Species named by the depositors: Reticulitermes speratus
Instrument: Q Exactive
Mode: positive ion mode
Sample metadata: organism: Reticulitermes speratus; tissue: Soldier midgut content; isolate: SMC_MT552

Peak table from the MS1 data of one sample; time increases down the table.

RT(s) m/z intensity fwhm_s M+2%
886 297.2899 6.8e4 10 -
886 245.2264 4.0e4 9 -
886 225.1315 2.6e4 37 -
886 300.0240 2.3e4 31 -
886 246.1700 2.2e4 96 -
888 318.2192 3.7e4 9 -
888 298.0727 2.2e4 51 -
890 309.1642 2.1e4 32 -
892 380.9483 2.6e4 334 -
893 492.3237 7.8e4 9 -
893 475.2973 2.9e4 7 -
893 565.3627 2.7e4 42 -
896 235.1904 2.3e4 159 -
896 312.3625 2.1e4 32 -
897 653.4156 2.7e4 48 -
897 335.2218 2.4e4 66 -
899 399.3218 3.5e4 15 -
901 502.2906 7.3e4 13 -
901 676.4456 3.2e4 41 -
901 620.3924 3.0e4 30 -
901 437.3239 2.6e4 63 -
901 288.9931 2.6e4 139 -
902 401.7635 2.2e4 10 -
903 343.1734 3.1e4 156 -
905 304.2665 4.2e4 25 -
905 425.9145 2.7e4 146 -
909 367.2841 6.7e4 8 -
909 552.2676 5.9e4 11 -
909 608.2280 4.2e4 11 -
909 568.2416 3.6e4 10 -
909 592.2564 2.7e4 13 -
909 243.0428 2.7e4 73 -
911 546.2598 6.0e4 13 -
911 633.3961 3.0e4 52 -
911 289.2736 2.5e4 36 -
911 323.9570 2.3e4 97 -
913 278.1598 2.3e4 74 -
913 630.2115 2.3e4 10 -
915 676.2981 3.2e4 299 -
915 513.8428 2.8e4 45 -
915 402.3212 2.7e4 8 -
917 648.4239 3.1e4 25 -
917 321.2058 2.7e4 13 -
918 304.2300 4.1e4 24 -
919 272.9379 2.2e4 10 -
924 433.3040 2.9e4 12 -
926 411.3218 1.1e5 10 -
926 565.3624 2.5e4 56 -
926 342.2638 2.3e4 66 -
927 480.2342 2.4e4 35 -
929 495.4269 4.1e4 9 -
929 610.3351 3.9e4 9 -
929 960.5953 2.7e4 33 -
931 512.3309 3.8e4 20 -
931 349.9972 2.5e4 26 -
931 292.0283 2.2e4 55 -
935 280.2635 1.0e5 10 -
935 436.3421 2.3e4 34 -
936 401.7636 2.6e4 37 -
936 346.9749 2.5e4 17 -
936 323.9572 2.3e4 69 -
936 227.2005 2.2e4 94 -
938 379.0976 2.5e4 73 -
938 262.0691 2.2e4 22 -
939 632.3925 7.8e4 48 -
939 404.3370 3.2e4 19 -
939 335.9713 2.5e4 46 -
939 281.2474 2.4e4 21 -
941 352.3209 6.6e4 11 -
941 770.4453 5.6e4 13 -
942 251.1852 2.6e4 14 -
942 794.3245 2.4e4 99 -
942 332.0682 2.2e4 63 -
944 263.2369 2.5e4 14 -
944 434.8531 2.4e4 22 -
944 422.2900 2.3e4 66 -
944 247.0865 2.2e4 121 -
945 317.9356 9.0e4 7 -
945 393.0657 7.5e4 9 -
945 377.0185 4.9e4 12 -
945 435.3945 3.3e4 11 -
945 452.8730 2.2e4 17 -
947 784.4901 2.2e4 47 -
949 476.3065 2.8e4 36 -
949 361.9933 2.5e4 39 -
949 321.2060 2.1e4 42 -
951 389.2830 1.0e5 13 -
951 394.2390 4.4e4 9 -
951 555.3540 2.4e4 44 -
953 410.2126 6.2e4 11 -
953 354.9321 2.2e4 19 -
954 285.2211 4.5e4 10 -
954 828.5172 2.7e4 47 -
954 365.8666 2.3e4 9 -
954 338.0091 2.2e4 56 -
956 468.3067 9.6e4 17 -
956 262.1652 2.4e4 22 -
956 687.2021 2.3e4 120 -
960 304.2300 4.3e4 29 -
960 366.8655 3.2e4 60 -
